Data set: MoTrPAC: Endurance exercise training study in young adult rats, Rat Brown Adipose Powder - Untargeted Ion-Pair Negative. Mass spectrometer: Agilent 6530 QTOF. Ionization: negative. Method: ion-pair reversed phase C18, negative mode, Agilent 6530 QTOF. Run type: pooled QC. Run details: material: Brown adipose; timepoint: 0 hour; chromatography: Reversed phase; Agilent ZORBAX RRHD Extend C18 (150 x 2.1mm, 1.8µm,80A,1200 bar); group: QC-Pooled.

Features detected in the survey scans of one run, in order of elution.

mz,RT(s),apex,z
265.003,410,3.3e3,-
387.058,410,2.9e3,-
499.051,410,2.7e3,-
513.014,410,2.5e3,-
319.017,410,2.3e3,-
583.029,410,2.3e3,-
300.984,410,2.3e3,-
459.000,410,2.1e3,-
425.029,410,2.0e3,-
521.032,410,1.8e3,-
229.069,411,8.1e3,-
866.078,411,4.7e3,1
445.049,411,3.7e3,-
844.097,411,3.4e3,-
389.035,411,3.1e3,-
185.043,411,2.9e3,-
1038.090,411,2.2e3,-
882.046,411,2.1e3,-
323.029,411,1.9e3,-
860.064,411,1.8e3,-
1060.074,411,1.8e3,-
635.997,411,1.8e3,-
694.066,412,4.9e3,1
688.053,412,3.0e3,-
318.077,412,3.0e3,-
792.043,412,2.6e3,-
642.065,412,2.4e3,-
965.061,412,2.3e3,-
1173.156,412,2.1e3,-
534.012,412,2.0e3,-
1195.143,412,1.8e3,-
454.088,413,6.9e3,-
1001.149,413,6.2e3,1
823.121,413,6.1e3,1
845.102,413,5.1e3,1
927.113,413,4.7e3,-
180.842,413,4.3e3,-
1017.117,413,3.5e3,1
995.132,413,3.4e3,1
1158.199,413,3.3e3,-
346.057,413,3.2e3,-
1039.098,413,3.1e3,1
409.985,413,2.9e3,-
902.127,413,2.4e3,1
1121.107,413,2.3e3,1
801.127,413,2.1e3,-
949.095,413,2.1e3,-
905.130,413,2.0e3,-
770.062,413,1.9e3,-
555.993,413,1.9e3,-
976.160,413,1.8e3,-
841.093,413,1.8e3,-
1189.129,413,1.8e3,1
1001.923,413,1.7e3,-
536.006,413,1.7e3,-
964.208,414,8.6e3,1
980.172,414,7.2e3,1
958.189,414,6.6e3,1
476.076,414,5.9e3,-
598.047,414,5.5e3,1
733.118,414,5.3e3,-
361.997,414,5.2e3,-
669.081,414,4.8e3,1
1136.220,414,4.8e3,1
1037.196,414,4.5e3,-
755.100,414,4.2e3,-
189.040,414,4.1e3,-
178.844,414,3.8e3,-
752.095,414,3.8e3,1
1152.184,414,3.8e3,1
1059.178,414,3.7e3,1
530.075,414,3.5e3,-
1174.168,414,3.5e3,1
998.143,414,3.5e3,1
1062.182,414,3.3e3,-
143.046,414,3.3e3,-
679.105,414,3.2e3,-
986.190,414,3.0e3,-
344.031,414,3.0e3,-
1023.130,414,2.9e3,1
749.084,414,2.9e3,-
851.117,414,2.9e3,1
943.077,414,2.4e3,-
1196.149,414,2.2e3,-
1130.198,414,2.2e3,-
1084.164,414,2.1e3,-
1096.117,414,2.1e3,-
254.078,414,2.1e3,-
1180.182,414,2.1e3,-
771.065,414,2.0e3,-
1099.125,414,2.0e3,-
388.062,414,2.0e3,-
863.074,414,2.0e3,-
498.102,414,1.9e3,-
431.961,414,1.9e3,-
614.015,414,1.9e3,-
128.036,414,1.7e3,-
921.094,414,1.7e3,-
1137.078,414,1.7e3,-
1115.090,414,1.7e3,-
